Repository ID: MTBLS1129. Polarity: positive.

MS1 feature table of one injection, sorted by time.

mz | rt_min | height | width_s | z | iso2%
443.242 | 2.34 | 3.9e3 | 2 | - | -
493.286 | 2.34 | 3.5e3 | 3 | 2 | -
261.143 | 2.35 | 1.1e4 | 2 | - | -
590.315 | 2.35 | 8.5e3 | 3 | 3 | -
567.745 | 2.35 | 6.0e3 | 2 | 2 | -
427.244 | 2.35 | 4.8e3 | 3 | - | -
831.492 | 2.35 | 4.8e3 | 2 | 1 | -
318.165 | 2.35 | 3.5e3 | 4 | - | -
548.772 | 2.35 | 2.4e4 | 2 | 2 | -
416.249 | 2.35 | 2.4e4 | 2 | 2 | -
426.737 | 2.35 | 7.0e3 | 2 | - | -
378.835 | 2.35 | 6.5e3 | 3 | - | -
258.182 | 2.35 | 6.3e3 | 1 | - | -
639.335 | 2.35 | 3.4e3 | 3 | - | -
590.060 | 2.35 | 3.3e3 | 3 | - | -
515.353 | 2.35 | 3.2e3 | 2 | - | -
639.833 | 2.36 | 5.3e3 | 3 | 2 | -
639.327 | 2.36 | 4.1e3 | 7 | 1 | -
531.181 | 2.37 | 4.1e3 | 2 | 2 | -
772.243 | 2.37 | 3.7e3 | 2 | 1 | -
356.194 | 2.37 | 3.4e3 | 3 | 2 | -
405.602 | 2.37 | 8.5e3 | 2 | 2 | -
378.640 | 2.37 | 8.5e3 | 2 | - | -
528.627 | 2.37 | 4.6e3 | 3 | 3 | -
756.281 | 2.37 | 3.2e3 | 2 | - | -
577.261 | 2.38 | 1.9e4 | 2 | 1 | -
441.332 | 2.38 | 1.5e4 | 2 | 1 | -
484.737 | 2.38 | 7.4e3 | 3 | 2 | -
367.653 | 2.38 | 6.8e3 | 2 | 2 | -
543.316 | 2.38 | 6.2e3 | 2 | - | -
493.768 | 2.38 | 4.4e3 | 4 | 2 | -
456.518 | 2.38 | 3.6e3 | 2 | 2 | -
484.742 | 2.38 | 9.6e3 | 3 | 2 | -
484.990 | 2.38 | 8.4e3 | 2 | - | -
221.169 | 2.38 | 7.9e3 | 3 | - | -
476.005 | 2.38 | 6.7e3 | 2 | - | -
718.041 | 2.38 | 5.1e3 | 2 | 3 | -
494.020 | 2.38 | 5.1e3 | 2 | - | -
360.850 | 2.38 | 4.5e3 | 3 | 3 | -
304.185 | 2.38 | 3.7e3 | 2 | - | -
949.493 | 2.38 | 3.5e3 | 2 | 2 | -
682.039 | 2.39 | 1.1e4 | 2 | 3 | -
658.837 | 2.39 | 8.9e3 | 3 | 2 | -
645.980 | 2.39 | 5.6e3 | 3 | 3 | -
114.091 | 2.39 | 5.4e3 | 3 | - | -
379.632 | 2.39 | 4.9e3 | 1 | - | -
682.255 | 2.39 | 4.0e3 | 2 | 1 | -
534.287 | 2.39 | 1.1e4 | 2 | 3 | -
332.180 | 2.39 | 7.4e3 | 3 | - | -
401.222 | 2.39 | 5.8e3 | 2 | - | -
235.106 | 2.39 | 3.5e3 | 3 | - | -
532.779 | 2.39 | 3.3e3 | 3 | - | -
692.042 | 2.40 | 9.9e3 | 2 | 3 | -
509.606 | 2.40 | 9.3e3 | 2 | 3 | -
590.645 | 2.40 | 5.8e3 | 3 | 3 | -
507.516 | 2.40 | 3.7e3 | 3 | - | -
507.266 | 2.40 | 3.5e3 | 2 | - | -
437.261 | 2.40 | 2.3e4 | 2 | 2 | -
443.487 | 2.40 | 4.2e3 | 3 | - | -
448.256 | 2.40 | 3.9e3 | 2 | - | -
493.265 | 2.40 | 3.8e3 | 3 | - | -
438.257 | 2.40 | 3.3e3 | 3 | 2 | -
522.781 | 2.41 | 1.2e4 | 2 | 2 | -
590.303 | 2.41 | 6.9e3 | 3 | 1 | -
321.064 | 2.41 | 3.7e3 | 2 | - | -
493.012 | 2.41 | 3.3e3 | 3 | 2 | -
590.052 | 2.41 | 4.3e3 | 3 | - | -
346.220 | 2.41 | 3.5e3 | 2 | - | -
412.559 | 2.41 | 3.4e3 | 5 | - | -
565.041 | 2.41 | 3.4e3 | 2 | - | -
561.284 | 2.42 | 7.2e3 | 2 | 2 | -
132.102 | 2.42 | 3.6e3 | 3 | - | -
276.181 | 2.42 | 3.4e3 | 3 | - | -
390.187 | 2.42 | 1.4e4 | 2 | - | -
630.824 | 2.42 | 4.8e3 | 2 | 2 | -
442.559 | 2.42 | 4.5e3 | 2 | 3 | -
372.178 | 2.42 | 3.5e3 | 2 | - | -
448.571 | 2.42 | 3.3e3 | 3 | 3 | -
718.308 | 2.43 | 1.3e4 | 2 | 1 | 15
362.192 | 2.43 | 9.4e3 | 2 | - | -
378.631 | 2.43 | 8.5e3 | 2 | 2 | -
820.923 | 2.43 | 6.2e3 | 2 | - | -
560.272 | 2.43 | 6.1e3 | 2 | - | -
352.147 | 2.43 | 3.8e3 | 3 | - | -
413.207 | 2.43 | 3.5e3 | 2 | - | -
126.989 | 2.43 | 3.5e3 | 69 | - | -
487.258 | 2.43 | 3.2e3 | 2 | 2 | -
462.235 | 2.43 | 4.9e3 | 3 | - | -
293.698 | 2.43 | 3.9e3 | 3 | - | -
487.506 | 2.43 | 3.8e3 | 2 | - | -
475.916 | 2.43 | 3.3e3 | 3 | 3 | -
406.233 | 2.43 | 3.2e3 | 3 | 2 | -
420.537 | 2.44 | 1.1e4 | 2 | 3 | -
321.129 | 2.44 | 1.1e4 | 2 | 1 | -
667.076 | 2.44 | 1.1e4 | 2 | - | -
533.865 | 2.44 | 1.0e4 | 2 | - | -
533.665 | 2.44 | 7.9e3 | 2 | - | -
288.169 | 2.44 | 6.5e3 | 3 | 2 | -
534.263 | 2.44 | 4.3e3 | 2 | 1 | -
667.578 | 2.44 | 3.8e3 | 3 | - | -
686.315 | 2.44 | 1.7e4 | 2 | - | -
300.199 | 2.44 | 9.2e3 | 2 | - | -
362.636 | 2.44 | 7.7e3 | 2 | 2 | -
666.825 | 2.44 | 7.2e3 | 2 | 2 | -
534.066 | 2.44 | 7.1e3 | 2 | - | -
529.785 | 2.44 | 5.3e3 | 2 | 2 | -
513.279 | 2.44 | 3.6e3 | 2 | - | -
630.303 | 2.44 | 3.4e3 | 2 | - | -
155.155 | 2.45 | 1.0e4 | 2 | - | -
504.935 | 2.45 | 8.3e3 | 3 | 3 | -
257.975 | 2.45 | 8.3e3 | 2 | - | -
429.236 | 2.45 | 5.8e3 | 3 | 1 | -
381.610 | 2.45 | 3.2e3 | 2 | - | -
118.122 | 2.45 | 4.8e3 | 13 | - | -
571.303 | 2.45 | 3.8e3 | 3 | 3 | -
274.965 | 2.45 | 3.6e3 | 28 | - | -
316.210 | 2.46 | 4.2e3 | 2 | - | -
361.676 | 2.46 | 3.9e3 | 3 | - | -
418.198 | 2.46 | 6.5e3 | 2 | 2 | -
449.260 | 2.46 | 5.1e3 | 2 | 2 | -
552.304 | 2.46 | 4.4e3 | 2 | 3 | -
622.312 | 2.46 | 3.6e3 | 3 | 2 | -
319.136 | 2.47 | 1.5e4 | 2 | 1 | -
560.603 | 2.47 | 1.2e4 | 3 | 3 | -
434.873 | 2.47 | 7.9e3 | 2 | 3 | -
257.979 | 2.47 | 7.6e3 | 3 | - | -
341.116 | 2.47 | 7.4e3 | 2 | - | -
651.808 | 2.47 | 7.0e3 | 2 | 2 | -
420.953 | 2.47 | 6.1e3 | 2 | 2 | -
415.212 | 2.47 | 4.8e3 | 2 | - | -
405.214 | 2.47 | 3.6e3 | 4 | - | -
840.393 | 2.47 | 3.3e3 | 3 | 2 | -
470.722 | 2.48 | 1.8e4 | 2 | 1 | -
821.418 | 2.48 | 1.4e4 | 3 | 2 | -
560.597 | 2.48 | 1.2e4 | 3 | 3 | -
301.119 | 2.48 | 1.1e4 | 4 | 1 | -
436.196 | 2.48 | 9.6e3 | 2 | 1 | -
463.554 | 2.48 | 9.6e3 | 2 | 3 | -
420.703 | 2.48 | 7.4e3 | 3 | - | -
326.801 | 2.48 | 5.3e3 | 2 | 3 | -
506.771 | 2.48 | 4.9e3 | 2 | - | -
489.694 | 2.48 | 4.7e3 | 2 | - | -
414.212 | 2.48 | 4.0e3 | 2 | - | -
694.824 | 2.48 | 3.4e3 | 2 | 2 | -
458.556 | 2.48 | 1.2e4 | 3 | 3 | -
687.323 | 2.48 | 7.2e3 | 4 | 2 | -
430.887 | 2.48 | 5.8e3 | 2 | 3 | -
491.759 | 2.48 | 3.7e3 | 3 | 2 | -
471.538 | 2.48 | 3.4e3 | 3 | 3 | -
506.242 | 2.49 | 1.8e4 | 2 | 3 | -
494.624 | 2.49 | 5.0e3 | 2 | 3 | -
504.214 | 2.49 | 4.6e3 | 2 | 2 | -
333.878 | 2.49 | 4.3e3 | 2 | 3 | -
431.218 | 2.49 | 3.8e3 | 3 | - | -
371.222 | 2.49 | 3.6e3 | 3 | 2 | -
667.323 | 2.49 | 3.2e3 | 3 | - | -
758.853 | 2.49 | 3.2e3 | 2 | 2 | -
424.896 | 2.49 | 9.3e3 | 2 | 3 | -
384.771 | 2.49 | 6.7e3 | 3 | 2 | -
477.561 | 2.49 | 4.8e3 | 3 | 3 | -
505.263 | 2.50 | 1.5e4 | 3 | 3 | -
760.882 | 2.50 | 1.2e4 | 3 | 2 | -
174.021 | 2.50 | 1.1e4 | 3 | - | -
520.242 | 2.50 | 1.1e4 | 3 | 3 | -
757.392 | 2.50 | 4.4e3 | 3 | 2 | -
445.563 | 2.50 | 3.4e3 | 3 | 3 | -
177.138 | 2.50 | 3.4e3 | 3 | - | -
779.854 | 2.50 | 6.3e3 | 3 | 2 | -
496.271 | 2.50 | 4.1e3 | 2 | - | -
771.872 | 2.50 | 3.6e3 | 3 | 2 | -
591.282 | 2.50 | 3.2e3 | 3 | 2 | -
268.656 | 2.51 | 1.0e4 | 3 | 2 | -
460.238 | 2.51 | 7.7e3 | 2 | - | -
438.914 | 2.51 | 4.4e3 | 2 | 3 | -
465.236 | 2.51 | 4.3e3 | 1 | - | -
222.147 | 2.51 | 3.8e3 | 2 | - | -
257.187 | 2.51 | 3.5e3 | 2 | - | -
344.183 | 2.51 | 5.6e3 | 2 | - | -
305.699 | 2.51 | 5.1e3 | 4 | - | -
458.222 | 2.51 | 4.2e3 | 3 | - | -
188.919 | 2.52 | 9.2e3 | 1 | - | -
280.099 | 2.52 | 7.6e3 | 2 | - | -
88.023 | 2.52 | 7.4e3 | 1 | - | -
120.080 | 2.52 | 6.5e3 | 3 | - | -
275.983 | 2.52 | 3.2e3 | 3 | - | -
585.375 | 2.52 | 1.1e4 | 2 | 1 | -
257.975 | 2.52 | 8.6e3 | 5 | - | -
380.221 | 2.52 | 3.5e3 | 3 | - | -
177.952 | 2.52 | 3.2e3 | 4 | - | -
195.962 | 2.52 | 3.2e3 | 25 | - | -
390.691 | 2.53 | 3.8e3 | 2 | - | -
393.724 | 2.53 | 3.4e3 | 3 | 2 | -
765.368 | 2.53 | 1.6e4 | 2 | 2 | -
523.232 | 2.53 | 1.1e4 | 2 | 3 | -
392.677 | 2.53 | 7.5e3 | 2 | - | -
392.926 | 2.53 | 5.3e3 | 2 | - | -
784.346 | 2.53 | 4.1e3 | 2 | 2 | -
295.128 | 2.54 | 7.5e3 | 2 | - | -
396.872 | 2.54 | 1.4e4 | 2 | 3 | -
528.266 | 2.54 | 5.3e3 | 4 | - | -
594.801 | 2.54 | 5.0e3 | 3 | 2 | -
545.804 | 2.54 | 3.9e3 | 3 | - | -
255.945 | 2.55 | 1.7e4 | 30 | - | -
130.158 | 2.55 | 1.5e4 | 2 | - | -
820.903 | 2.55 | 6.1e3 | 3 | 2 | -
560.588 | 2.55 | 5.3e3 | 3 | - | -
416.214 | 2.55 | 3.3e3 | 2 | - | -
365.156 | 2.56 | 1.4e4 | 2 | - | -
424.168 | 2.56 | 3.3e3 | 3 | - | -
396.175 | 2.56 | 8.2e3 | 2 | - | -
169.048 | 2.56 | 5.6e3 | 5 | - | -
481.221 | 2.56 | 5.3e3 | 2 | 2 | -
366.164 | 2.56 | 4.8e3 | 3 | - | -
637.305 | 2.57 | 1.8e4 | 2 | 3 | -
653.327 | 2.57 | 6.1e3 | 2 | 1 | -
944.463 | 2.57 | 5.5e3 | 3 | 2 | -
580.801 | 2.57 | 4.4e3 | 2 | 2 | -
642.631 | 2.57 | 4.4e3 | 3 | 3 | -
464.644 | 2.57 | 4.2e3 | 2 | - | -
651.958 | 2.57 | 4.2e3 | 3 | 3 | -
585.300 | 2.57 | 3.9e3 | 3 | - | -
580.551 | 2.57 | 3.6e3 | 2 | 2 | -
547.758 | 2.57 | 1.3e4 | 2 | 2 | -
644.634 | 2.57 | 1.1e4 | 3 | 3 | -
629.978 | 2.57 | 6.8e3 | 2 | 3 | -
552.253 | 2.57 | 6.1e3 | 2 | 2 | -
464.844 | 2.57 | 5.1e3 | 3 | - | -
372.219 | 2.57 | 4.6e3 | 3 | 2 | -
378.157 | 2.57 | 4.5e3 | 2 | 3 | -
147.091 | 2.57 | 3.9e3 | 2 | - | -
465.041 | 2.57 | 3.4e3 | 3 | - | -
649.955 | 2.57 | 3.2e3 | 3 | 3 | -
532.651 | 2.58 | 4.3e3 | 2 | 3 | -
358.197 | 2.58 | 2.5e4 | 2 | - | -
526.293 | 2.58 | 5.4e3 | 2 | - | -
526.042 | 2.58 | 4.9e3 | 2 | 2 | -
359.206 | 2.58 | 4.0e3 | 2 | - | -
472.287 | 2.59 | 6.2e3 | 3 | 2 | -
545.616 | 2.59 | 4.2e3 | 3 | 3 | -
723.698 | 2.59 | 3.2e3 | 2 | 3 | -
583.278 | 2.59 | 2.4e4 | 2 | 2 | -
460.240 | 2.59 | 1.2e4 | 3 | - | -
628.820 | 2.59 | 7.9e3 | 3 | 2 | -
612.976 | 2.59 | 7.9e3 | 2 | 3 | -
385.144 | 2.59 | 6.7e3 | 2 | - | -
246.170 | 2.60 | 2.5e4 | 2 | - | -
459.986 | 2.60 | 1.3e4 | 3 | 2 | -
363.163 | 2.60 | 1.0e4 | 2 | - | -
612.981 | 2.60 | 6.8e3 | 3 | 3 | -
401.837 | 2.60 | 6.2e3 | 2 | 3 | -
602.244 | 2.60 | 3.5e3 | 2 | - | -
770.397 | 2.60 | 1.2e4 | 3 | 1 | -
925.076 | 2.60 | 9.4e3 | 3 | - | -
257.979 | 2.60 | 7.4e3 | 2 | - | -
599.780 | 2.60 | 7.2e3 | 3 | 2 | -
627.828 | 2.60 | 6.2e3 | 2 | 3 | -
627.995 | 2.60 | 6.0e3 | 3 | 3 | -
594.562 | 2.60 | 5.0e3 | 3 | - | -
924.276 | 2.60 | 4.8e3 | 3 | - | -
616.775 | 2.60 | 4.3e3 | 2 | - | -
753.393 | 2.60 | 4.3e3 | 2 | - | -
538.427 | 2.60 | 4.1e3 | 3 | - | -
610.773 | 2.60 | 4.0e3 | 2 | 2 | -
753.192 | 2.60 | 3.7e3 | 2 | - | -
709.792 | 2.61 | 2.4e4 | 2 | - | -
710.221 | 2.61 | 2.4e4 | 2 | - | -
661.060 | 2.61 | 2.3e4 | 3 | - | -
771.067 | 2.61 | 2.3e4 | 3 | - | -
578.302 | 2.61 | 2.0e4 | 3 | - | -
578.430 | 2.61 | 1.9e4 | 2 | - | -
827.923 | 2.61 | 1.9e4 | 2 | 3 | -
828.422 | 2.61 | 1.7e4 | 2 | - | -
578.180 | 2.61 | 1.5e4 | 3 | 2 | -
679.212 | 2.61 | 1.4e4 | 3 | - | -
924.876 | 2.61 | 1.4e4 | 2 | - | -
924.672 | 2.61 | 1.4e4 | 3 | - | -
710.367 | 2.61 | 1.4e4 | 2 | - | -
679.067 | 2.61 | 1.4e4 | 3 | - | -
661.203 | 2.61 | 1.4e4 | 3 | - | -
578.553 | 2.61 | 1.3e4 | 3 | - | -
792.073 | 2.61 | 1.3e4 | 3 | - | -
660.486 | 2.61 | 1.2e4 | 2 | 1 | -
621.320 | 2.61 | 1.2e4 | 2 | - | -
924.474 | 2.61 | 1.1e4 | 3 | - | -
679.352 | 2.61 | 1.1e4 | 2 | - | -
678.928 | 2.61 | 1.1e4 | 2 | - | -
791.909 | 2.61 | 1.0e4 | 3 | 3 | -
621.444 | 2.61 | 9.8e3 | 2 | - | -
621.571 | 2.61 | 9.7e3 | 2 | - | -
709.649 | 2.61 | 9.7e3 | 2 | 1 | -
993.703 | 2.61 | 9.6e3 | 2 | - | -
925.082 | 2.61 | 9.6e3 | 3 | - | -
993.500 | 2.61 | 9.5e3 | 3 | - | -
792.412 | 2.61 | 9.0e3 | 2 | - | -
671.067 | 2.61 | 8.4e3 | 3 | - | -
621.195 | 2.61 | 8.3e3 | 2 | 2 | -
661.347 | 2.61 | 8.2e3 | 3 | - | -
710.507 | 2.61 | 8.1e3 | 2 | - | -
827.754 | 2.61 | 7.6e3 | 3 | 1 | -
993.304 | 2.61 | 7.1e3 | 2 | 1 | -
578.053 | 2.61 | 6.7e3 | 3 | - | -
993.898 | 2.61 | 6.4e3 | 3 | - | -
594.436 | 2.61 | 6.4e3 | 2 | - | -
679.496 | 2.61 | 6.4e3 | 3 | - | -
782.407 | 2.61 | 6.1e3 | 3 | 3 | -
777.056 | 2.61 | 5.6e3 | 2 | 3 | -
594.185 | 2.61 | 5.4e3 | 2 | 2 | -
925.276 | 2.61 | 5.4e3 | 3 | - | -
776.887 | 2.61 | 5.4e3 | 2 | 3 | -
749.390 | 2.61 | 5.2e3 | 2 | 3 | -
932.265 | 2.61 | 5.0e3 | 3 | - | -
587.309 | 2.61 | 4.9e3 | 2 | - | -
950.285 | 2.61 | 4.9e3 | 3 | - | -
834.251 | 2.61 | 4.9e3 | 3 | 3 | -
654.304 | 2.61 | 4.8e3 | 3 | - | -
834.410 | 2.61 | 4.8e3 | 3 | 3 | -
932.465 | 2.61 | 4.8e3 | 3 | - | -
950.489 | 2.61 | 4.7e3 | 2 | - | -
994.103 | 2.61 | 4.6e3 | 3 | - | -
950.087 | 2.61 | 4.2e3 | 2 | - | -
621.069 | 2.61 | 4.0e3 | 2 | - | -
932.066 | 2.61 | 3.8e3 | 2 | - | -
791.744 | 2.61 | 3.7e3 | 2 | 1 | -
932.664 | 2.61 | 3.7e3 | 2 | - | -
950.688 | 2.61 | 3.5e3 | 2 | - | -
587.055 | 2.61 | 3.3e3 | 2 | - | -
745.795 | 2.61 | 3.3e3 | 2 | - | -
538.289 | 2.61 | 3.2e3 | 3 | - | -
666.343 | 2.61 | 3.1e3 | 2 | - | -
448.188 | 2.61 | 1.3e4 | 2 | 3 | -
770.404 | 2.61 | 1.0e4 | 3 | 1 | -
670.922 | 2.61 | 9.5e3 | 2 | - | -
782.574 | 2.61 | 7.9e3 | 3 | 2 | -
671.778 | 2.61 | 6.5e3 | 2 | 2 | -
516.287 | 2.61 | 6.5e3 | 2 | 2 | -
818.415 | 2.61 | 6.4e3 | 3 | 3 | -
642.477 | 2.61 | 6.3e3 | 3 | - | -
671.208 | 2.61 | 6.2e3 | 2 | - | -
670.776 | 2.61 | 6.0e3 | 3 | - | -
587.182 | 2.61 | 5.6e3 | 3 | - | -
452.730 | 2.61 | 5.4e3 | 4 | 2 | -
782.906 | 2.61 | 5.1e3 | 2 | - | -
678.782 | 2.61 | 5.0e3 | 2 | 1 | -
642.622 | 2.61 | 4.9e3 | 5 | - | -
749.223 | 2.61 | 4.1e3 | 3 | 3 | -
811.084 | 2.61 | 4.1e3 | 2 | 3 | -
460.840 | 2.61 | 4.1e3 | 2 | 3 | -
680.802 | 2.61 | 4.1e3 | 2 | 2 | -
642.768 | 2.61 | 3.7e3 | 2 | - | -
711.939 | 2.61 | 3.7e3 | 3 | - | -
663.790 | 2.61 | 3.6e3 | 1 | - | -
670.636 | 2.61 | 3.4e3 | 2 | - | -
587.434 | 2.61 | 3.2e3 | 2 | - | -
453.728 | 2.61 | 3.2e3 | 3 | - | -
255.942 | 2.62 | 1.5e4 | 4 | - | -
399.522 | 2.62 | 5.4e3 | 3 | 3 | -
642.334 | 2.62 | 4.8e3 | 3 | - | -
429.236 | 2.62 | 4.4e3 | 2 | - | -
671.351 | 2.62 | 4.0e3 | 3 | - | -
711.799 | 2.62 | 3.9e3 | 2 | - | -
573.811 | 2.62 | 3.5e3 | 3 | - | -
745.419 | 2.62 | 1.2e4 | 2 | 1 | -
392.187 | 2.62 | 6.1e3 | 2 | 2 | -
373.214 | 2.62 | 5.2e3 | 2 | 2 | -
383.223 | 2.62 | 3.5e3 | 3 | - | -
605.324 | 2.62 | 3.2e3 | 2 | 2 | -
494.949 | 2.62 | 3.2e3 | 3 | - | -
498.525 | 2.62 | 3.1e3 | 2 | 2 | -
442.589 | 2.63 | 1.2e4 | 2 | 3 | -
574.494 | 2.63 | 4.7e3 | 2 | - | -
409.214 | 2.63 | 3.6e3 | 3 | - | -
383.895 | 2.63 | 8.9e3 | 2 | 3 | -
575.338 | 2.63 | 6.3e3 | 3 | 2 | -
118.065 | 2.63 | 4.4e3 | 2 | - | -
574.695 | 2.63 | 3.6e3 | 2 | - | -
570.805 | 2.63 | 3.6e3 | 2 | - | -
343.233 | 2.63 | 3.6e3 | 2 | - | -
570.554 | 2.63 | 3.2e3 | 2 | 2 | -
332.182 | 2.64 | 2.5e4 | 2 | 1 | -
310.518 | 2.64 | 1.6e4 | 2 | - | -
236.127 | 2.64 | 1.6e4 | 3 | 1 | -
285.203 | 2.64 | 9.2e3 | 2 | - | -
201.090 | 2.64 | 7.3e3 | 2 | - | -
456.850 | 2.64 | 6.6e3 | 3 | - | -
456.647 | 2.64 | 5.8e3 | 2 | - | -
507.934 | 2.64 | 4.8e3 | 2 | 3 | -
733.847 | 2.64 | 3.9e3 | 2 | - | -
320.125 | 2.64 | 1.2e4 | 2 | 1 | -
677.351 | 2.64 | 3.6e3 | 3 | - | -
476.244 | 2.64 | 3.4e3 | 3 | - | -
507.767 | 2.64 | 3.3e3 | 2 | 3 | -
190.089 | 2.65 | 4.4e3 | 2 | - | -
549.846 | 2.65 | 3.4e3 | 2 | 2 | -
483.939 | 2.65 | 3.2e3 | 2 | - | -
366.901 | 2.65 | 7.6e3 | 2 | 3 | -
169.046 | 2.65 | 5.5e3 | 12 | - | -
391.948 | 2.65 | 4.3e3 | 3 | - | -
390.801 | 2.65 | 4.1e3 | 3 | - | -
362.186 | 2.65 | 3.5e3 | 2 | - | -
409.179 | 2.66 | 1.0e4 | 2 | - | -
